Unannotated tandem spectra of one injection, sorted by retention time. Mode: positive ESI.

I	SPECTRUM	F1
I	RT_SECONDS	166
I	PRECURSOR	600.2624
mass/charge & RA \\
171.088 & 6 \\
173.056 & 9 \\
205.078 & 7 \\
207.064 & 6 \\
219.099 & 6 \\
249.072 & 6 \\
249.112 & 100 \\
249.152 & 11 \\
250.115 & 16 \\
251.128 & 9 \\
260.979 & 6 \\
266.112 & 10 \\
267.124 & 28 \\
268.125 & 6 \\
268.160 & 6 \\
336.122 & 7 \\
367.171 & 6 \\
369.186 & 8 \\
418.171 & 6 \\
430.171 & 6 \\
483.214 & 6 \\
537.251 & 6 \\

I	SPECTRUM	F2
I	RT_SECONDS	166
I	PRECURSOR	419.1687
mass/charge & RA \\
160.991 & 27 \\
167.071 & 100 \\
168.083 & 39 \\
190.062 & 30 \\
205.085 & 70 \\
206.130 & 29 \\
208.084 & 27 \\
213.104 & 27 \\
217.087 & 28 \\
235.100 & 55 \\
249.114 & 61 \\
264.079 & 38 \\
265.108 & 45 \\
307.103 & 26 \\
311.201 & 29 \\
315.090 & 26 \\
334.168 & 26 \\
351.123 & 35 \\
363.194 & 26 \\
371.125 & 31 \\
383.149 & 65 \\
387.161 & 32 \\

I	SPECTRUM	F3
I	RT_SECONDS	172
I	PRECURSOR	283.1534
mass/charge & RA \\
95.048 & 32 \\
99.042 & 30 \\
113.088 & 29 \\
126.099 & 29 \\
131.085 & 29 \\
141.090 & 36 \\
155.101 & 35 \\
177.095 & 35 \\
178.038 & 41 \\
181.048 & 55 \\
201.008 & 31 \\
203.144 & 40 \\
211.135 & 29 \\
219.050 & 31 \\
229.108 & 32 \\
247.136 & 38 \\
248.181 & 33 \\
265.141 & 34 \\
265.258 & 37 \\
267.171 & 77 \\
270.072 & 33 \\
283.152 & 100 \\

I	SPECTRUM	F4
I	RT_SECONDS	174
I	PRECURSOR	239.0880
mass/charge & RA \\
89.061 & 42 \\
107.085 & 10 \\
110.106 & 46 \\
151.082 & 34 \\
161.128 & 43 \\
179.044 & 69 \\
179.106 & 46 \\
181.077 & 38 \\
181.125 & 49 \\
182.141 & 54 \\
183.094 & 52 \\
193.122 & 37 \\
205.078 & 54 \\
217.086 & 48 \\
221.156 & 44 \\
222.118 & 20 \\
223.115 & 49 \\
231.966 & 5 \\
232.924 & 5 \\
239.092 & 100 \\

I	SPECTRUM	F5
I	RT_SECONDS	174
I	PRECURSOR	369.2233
mass/charge & RA \\
101.063 & 21 \\
120.120 & 18 \\
137.098 & 25 \\
149.134 & 15 \\
151.104 & 19 \\
154.056 & 18 \\
174.152 & 20 \\
188.072 & 19 \\
191.143 & 17 \\
209.118 & 17 \\
209.155 & 24 \\
217.048 & 16 \\
218.127 & 17 \\
224.134 & 16 \\
236.139 & 46 \\
245.100 & 17 \\
269.011 & 23 \\
315.118 & 14 \\
331.112 & 18 \\
338.079 & 17 \\
349.196 & 20 \\
369.224 & 100 \\

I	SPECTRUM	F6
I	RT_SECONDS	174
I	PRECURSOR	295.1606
mass/charge & RA \\
100.086 & 52 \\
111.122 & 63 \\
123.081 & 59 \\
139.055 & 100 \\
140.042 & 45 \\
157.122 & 48 \\
174.094 & 50 \\
195.083 & 41 \\
211.080 & 53 \\
211.103 & 50 \\
219.136 & 43 \\
237.088 & 79 \\
239.016 & 45 \\
247.972 & 45 \\
253.110 & 50 \\
273.010 & 57 \\
273.092 & 45 \\
275.153 & 56 \\
277.095 & 47 \\
277.131 & 43 \\
293.207 & 45 \\
295.162 & 88 \\

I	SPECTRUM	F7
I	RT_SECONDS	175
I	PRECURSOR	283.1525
mass/charge & RA \\
99.044 & 21 \\
119.082 & 21 \\
121.025 & 24 \\
128.988 & 25 \\
137.093 & 20 \\
153.092 & 25 \\
161.062 & 19 \\
172.921 & 21 \\
179.104 & 21 \\
180.075 & 19 \\
181.043 & 25 \\
183.100 & 25 \\
184.107 & 20 \\
191.113 & 19 \\
204.066 & 22 \\
211.097 & 20 \\
219.080 & 29 \\
234.072 & 20 \\
247.135 & 19 \\
265.145 & 36 \\
266.188 & 21 \\
283.150 & 100 \\

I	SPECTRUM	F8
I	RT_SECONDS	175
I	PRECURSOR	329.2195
mass/charge & RA \\
101.029 & 29 \\
109.067 & 32 \\
121.100 & 30 \\
123.080 & 34 \\
137.105 & 35 \\
149.057 & 41 \\
151.087 & 29 \\
155.109 & 69 \\
175.079 & 29 \\
175.117 & 44 \\
211.078 & 42 \\
240.109 & 29 \\
247.090 & 27 \\
277.121 & 30 \\
292.105 & 29 \\
310.081 & 28 \\
311.127 & 49 \\
311.217 & 29 \\
311.266 & 27 \\
313.097 & 27 \\
327.123 & 32 \\
329.219 & 100 \\

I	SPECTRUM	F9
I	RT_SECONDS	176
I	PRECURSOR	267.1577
mass/charge & RA \\
105.073 & 6 \\
119.052 & 6 \\
119.098 & 6 \\
125.095 & 7 \\
141.062 & 7 \\
149.100 & 8 \\
153.095 & 7 \\
161.135 & 9 \\
167.105 & 19 \\
169.125 & 7 \\
171.132 & 6 \\
185.119 & 10 \\
189.126 & 6 \\
194.070 & 6 \\
203.068 & 6 \\
208.104 & 8 \\
231.104 & 6 \\
243.732 & 7 \\
249.112 & 36 \\
250.129 & 6 \\
251.213 & 6 \\
267.157 & 100 \\

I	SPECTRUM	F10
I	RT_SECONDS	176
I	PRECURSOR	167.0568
mass/charge & RA \\
87.043 & 15 \\
125.063 & 27 \\
139.107 & 14 \\
143.993 & 8 \\
146.061 & 19 \\
149.046 & 36 \\
149.160 & 4 \\
150.050 & 15 \\
150.121 & 8 \\
150.155 & 4 \\
151.040 & 23 \\
151.070 & 7 \\
152.024 & 10 \\
162.007 & 20 \\
163.028 & 21 \\
167.055 & 100 \\

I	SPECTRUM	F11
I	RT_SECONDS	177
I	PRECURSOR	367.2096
mass/charge & RA \\
102.968 & 19 \\
109.032 & 18 \\
109.061 & 23 \\
133.100 & 15 \\
165.090 & 19 \\
167.105 & 16 \\
195.155 & 17 \\
209.112 & 20 \\
218.124 & 17 \\
223.129 & 21 \\
236.138 & 100 \\
268.082 & 16 \\
276.186 & 21 \\
311.034 & 19 \\
313.141 & 18 \\
320.188 & 16 \\
322.083 & 16 \\
325.102 & 19 \\
333.231 & 17 \\
365.139 & 16 \\
365.196 & 26 \\
367.211 & 62 \\

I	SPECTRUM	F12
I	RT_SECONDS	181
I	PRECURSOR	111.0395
mass/charge & RA \\
79.017 & 91 \\
87.006 & 100 \\
96.017 & 75 \\
109.038 & 90 \\

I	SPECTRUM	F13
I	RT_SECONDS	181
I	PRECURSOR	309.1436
mass/charge & RA \\
99.080 & 21 \\
121.038 & 23 \\
121.098 & 36 \\
124.040 & 21 \\
133.066 & 22 \\
139.056 & 20 \\
153.090 & 20 \\
165.073 & 20 \\
175.184 & 22 \\
178.077 & 28 \\
181.048 & 22 \\
199.146 & 20 \\
208.247 & 22 \\
223.097 & 21 \\
225.070 & 22 \\
238.110 & 20 \\
270.045 & 23 \\
289.126 & 23 \\
295.058 & 22 \\
303.355 & 20 \\
307.151 & 26 \\
309.148 & 100 \\

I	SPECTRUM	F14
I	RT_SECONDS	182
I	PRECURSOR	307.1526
mass/charge & RA \\
85.064 & 69 \\
103.045 & 50 \\
109.063 & 57 \\
113.151 & 62 \\
121.106 & 70 \\
123.077 & 58 \\
126.090 & 61 \\
140.984 & 62 \\
171.098 & 50 \\
181.047 & 86 \\
216.144 & 55 \\
244.142 & 61 \\
245.115 & 54 \\
248.792 & 60 \\
264.068 & 53 \\
271.124 & 69 \\
271.720 & 52 \\
275.109 & 52 \\
288.079 & 55 \\
289.274 & 50 \\
290.994 & 51 \\
307.151 & 100 \\

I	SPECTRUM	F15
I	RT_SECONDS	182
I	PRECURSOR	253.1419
mass/charge & RA \\
85.024 & 21 \\
93.104 & 27 \\
101.059 & 24 \\
109.069 & 22 \\
113.096 & 21 \\
123.039 & 23 \\
147.084 & 20 \\
149.130 & 23 \\
155.108 & 22 \\
159.080 & 23 \\
169.089 & 28 \\
182.151 & 24 \\
189.087 & 19 \\
191.105 & 16 \\
197.126 & 18 \\
207.130 & 20 \\
209.115 & 26 \\
219.105 & 23 \\
219.138 & 21 \\
235.153 & 21 \\
236.206 & 28 \\
253.139 & 100 \\

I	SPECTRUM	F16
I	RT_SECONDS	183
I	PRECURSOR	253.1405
mass/charge & RA \\
95.051 & 34 \\
96.085 & 29 \\
117.095 & 40 \\
123.043 & 31 \\
123.079 & 35 \\
127.076 & 26 \\
134.102 & 35 \\
135.080 & 43 \\
174.099 & 34 \\
175.108 & 35 \\
182.073 & 37 \\
189.120 & 30 \\
191.110 & 33 \\
193.088 & 32 \\
213.112 & 40 \\
224.066 & 25 \\
230.754 & 37 \\
235.144 & 27 \\
236.136 & 30 \\
237.111 & 48 \\
237.166 & 26 \\
253.138 & 100 \\

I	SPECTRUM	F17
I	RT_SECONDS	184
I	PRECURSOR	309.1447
mass/charge & RA \\
93.073 & 5 \\
99.082 & 5 \\
117.082 & 5 \\
119.089 & 6 \\
127.072 & 5 \\
137.058 & 5 \\
139.052 & 11 \\
139.074 & 6 \\
159.090 & 5 \\
161.117 & 5 \\
173.133 & 6 \\
176.175 & 7 \\
181.122 & 6 \\
187.056 & 5 \\
193.152 & 5 \\
237.081 & 7 \\
255.144 & 6 \\
257.748 & 5 \\
290.075 & 6 \\
291.134 & 9 \\
307.153 & 9 \\
309.144 & 100 \\

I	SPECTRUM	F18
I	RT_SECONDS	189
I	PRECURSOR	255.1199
mass/charge & RA \\
88.034 & 29 \\
97.066 & 23 \\
107.084 & 27 \\
110.035 & 23 \\
111.082 & 26 \\
119.080 & 22 \\
151.114 & 26 \\
159.083 & 33 \\
161.092 & 21 \\
175.108 & 26 \\
179.104 & 29 \\
191.066 & 27 \\
208.104 & 36 \\
209.083 & 19 \\
209.115 & 19 \\
219.096 & 23 \\
219.136 & 32 \\
219.174 & 21 \\
221.150 & 19 \\
239.145 & 26 \\
239.210 & 30 \\
255.117 & 100 \\

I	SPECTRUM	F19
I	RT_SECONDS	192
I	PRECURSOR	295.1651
mass/charge & RA \\
99.044 & 19 \\
105.073 & 25 \\
114.052 & 21 \\
127.072 & 18 \\
133.065 & 27 \\
135.124 & 20 \\
139.049 & 37 \\
155.069 & 23 \\
158.995 & 23 \\
163.109 & 24 \\
177.124 & 18 \\
179.071 & 21 \\
181.088 & 22 \\
191.107 & 26 \\
205.178 & 21 \\
233.094 & 22 \\
249.065 & 18 \\
271.704 & 33 \\
277.177 & 39 \\
281.060 & 23 \\
293.142 & 20 \\
295.168 & 100 \\

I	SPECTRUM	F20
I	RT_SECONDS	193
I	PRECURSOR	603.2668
mass/charge & RA \\
167.071 & 6 \\
181.053 & 5 \\
209.050 & 8 \\
227.057 & 23 \\
243.097 & 4 \\
245.070 & 26 \\
246.076 & 6 \\
247.124 & 5 \\
263.080 & 20 \\
264.084 & 5 \\
281.092 & 9 \\
415.164 & 100 \\
416.167 & 26 \\
417.161 & 5 \\
433.171 & 6 \\
434.168 & 6 \\

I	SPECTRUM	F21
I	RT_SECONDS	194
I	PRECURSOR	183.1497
mass/charge & RA \\
83.050 & 18 \\
89.873 & 11 \\
95.051 & 16 \\
97.969 & 23 \\
113.967 & 14 \\
119.085 & 12 \\
124.053 & 17 \\
125.054 & 14 \\
127.016 & 18 \\
141.956 & 25 \\
142.962 & 15 \\
149.048 & 25 \\
149.141 & 23 \\
155.007 & 23 \\
155.042 & 16 \\
155.106 & 12 \\
156.138 & 83 \\
157.140 & 37 \\
159.968 & 67 \\
162.070 & 17 \\
167.105 & 13 \\
183.147 & 100 \\

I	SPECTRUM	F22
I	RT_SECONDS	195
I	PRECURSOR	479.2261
mass/charge & RA \\
85.028 & 37 \\
107.050 & 100 \\
133.068 & 33 \\
137.061 & 56 \\
143.052 & 36 \\
147.080 & 39 \\
157.068 & 33 \\
167.071 & 32 \\
187.114 & 97 \\
194.092 & 35 \\
237.117 & 33 \\
249.153 & 36 \\
252.077 & 32 \\
279.130 & 38 \\
281.152 & 92 \\
293.077 & 32 \\
300.172 & 32 \\
317.111 & 36 \\
317.181 & 49 \\
318.173 & 38 \\
322.151 & 32 \\
479.224 & 43 \\

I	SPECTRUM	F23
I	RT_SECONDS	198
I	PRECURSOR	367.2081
mass/charge & RA \\
149.097 & 30 \\
167.143 & 25 \\
169.100 & 26 \\
172.101 & 23 \\
177.023 & 23 \\
183.101 & 29 \\
201.123 & 25 \\
209.135 & 38 \\
229.087 & 31 \\
255.059 & 25 \\
258.170 & 27 \\
261.998 & 25 \\
310.179 & 28 \\
315.055 & 32 \\
319.030 & 33 \\
330.208 & 32 \\
331.184 & 29 \\
349.198 & 42 \\
351.196 & 24 \\
364.996 & 27 \\
365.188 & 33 \\
367.212 & 100 \\

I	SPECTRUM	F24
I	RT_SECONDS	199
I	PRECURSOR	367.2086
mass/charge & RA \\
109.103 & 20 \\
111.078 & 20 \\
147.118 & 16 \\
149.070 & 15 \\
149.092 & 14 \\
163.074 & 15 \\
171.117 & 14 \\
177.132 & 14 \\
186.060 & 15 \\
218.133 & 15 \\
223.091 & 16 \\
248.150 & 15 \\
276.225 & 14 \\
291.083 & 22 \\
309.158 & 15 \\
333.195 & 17 \\
334.092 & 20 \\
348.190 & 17 \\
349.198 & 21 \\
365.194 & 20 \\
365.284 & 15 \\
367.210 & 100 \\

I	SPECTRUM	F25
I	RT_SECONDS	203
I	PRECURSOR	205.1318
mass/charge & RA \\
105.032 & 19 \\
123.079 & 5 \\
133.103 & 18 \\
135.055 & 24 \\
156.056 & 17 \\
166.040 & 19 \\
178.119 & 15 \\
179.066 & 18 \\
187.133 & 18 \\
190.089 & 21 \\
191.151 & 15 \\
205.135 & 100 \\

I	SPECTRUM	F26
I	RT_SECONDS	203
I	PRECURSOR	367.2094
mass/charge & RA \\
147.065 & 11 \\
161.095 & 15 \\
164.140 & 13 \\
181.050 & 11 \\
191.149 & 12 \\
195.105 & 19 \\
245.125 & 12 \\
250.153 & 13 \\
251.121 & 14 \\
266.149 & 13 \\
270.036 & 13 \\
273.145 & 13 \\
295.119 & 11 \\
296.155 & 17 \\
307.155 & 12 \\
323.148 & 17 \\
332.198 & 14 \\
333.197 & 12 \\
348.102 & 12 \\
349.194 & 18 \\
365.192 & 20 \\
367.212 & 100 \\

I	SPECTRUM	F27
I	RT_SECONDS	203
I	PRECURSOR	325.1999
mass/charge & RA \\
79.054 & 39 \\
97.076 & 40 \\
99.045 & 31 \\
99.080 & 44 \\
125.065 & 34 \\
181.051 & 48 \\
191.102 & 29 \\
193.149 & 36 \\
200.084 & 40 \\
202.018 & 33 \\
214.074 & 44 \\
219.094 & 37 \\
230.066 & 34 \\
234.182 & 40 \\
249.084 & 40 \\
291.144 & 30 \\
295.171 & 30 \\
301.073 & 64 \\
303.096 & 34 \\
306.145 & 32 \\
307.181 & 34 \\
325.199 & 100 \\

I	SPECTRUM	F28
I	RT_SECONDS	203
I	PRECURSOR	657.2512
mass/charge & RA \\
109.032 & 7 \\
160.090 & 9 \\
181.050 & 100 \\
181.080 & 11 \\
182.053 & 8 \\
199.063 & 18 \\
211.080 & 9 \\
233.076 & 9 \\
279.135 & 13 \\
280.138 & 7 \\
293.019 & 7 \\
297.154 & 12 \\
322.012 & 7 \\
325.093 & 12 \\
337.177 & 7 \\
343.102 & 29 \\
344.109 & 11 \\
387.149 & 7 \\
393.200 & 7 \\
436.029 & 7 \\
486.124 & 7 \\
621.241 & 7 \\

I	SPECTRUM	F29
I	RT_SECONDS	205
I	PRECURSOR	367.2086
mass/charge & RA \\
99.048 & 38 \\
135.078 & 31 \\
135.117 & 18 \\
180.113 & 23 \\
183.143 & 21 \\
191.121 & 19 \\
217.145 & 18 \\
248.116 & 17 \\
251.134 & 37 \\
265.128 & 21 \\
273.217 & 23 \\
277.177 & 18 \\
285.067 & 19 \\
313.064 & 18 \\
331.194 & 26 \\
331.263 & 19 \\
333.137 & 20 \\
349.192 & 16 \\
350.196 & 31 \\
352.249 & 17 \\
365.196 & 27 \\
367.210 & 100 \\

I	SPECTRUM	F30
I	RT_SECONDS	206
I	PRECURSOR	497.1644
mass/charge & RA \\
107.052 & 30 \\
127.052 & 28 \\
145.047 & 26 \\
151.039 & 100 \\
161.130 & 26 \\
169.048 & 31 \\
185.076 & 45 \\
206.133 & 29 \\
219.197 & 30 \\
233.082 & 34 \\
279.141 & 34 \\
295.086 & 31 \\
297.147 & 40 \\
297.169 & 28 \\
313.087 & 60 \\
339.147 & 27 \\
351.179 & 34 \\
385.020 & 27 \\
399.163 & 29 \\
452.296 & 28 \\
476.260 & 30 \\
495.275 & 33 \\

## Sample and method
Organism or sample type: Homo sapiens
MS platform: maXis
Method: C18 reverse phase, ESI positive, maXis
Material: skin swab
Clinical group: healthy
Extract: ethanol-water (1:1)
Study: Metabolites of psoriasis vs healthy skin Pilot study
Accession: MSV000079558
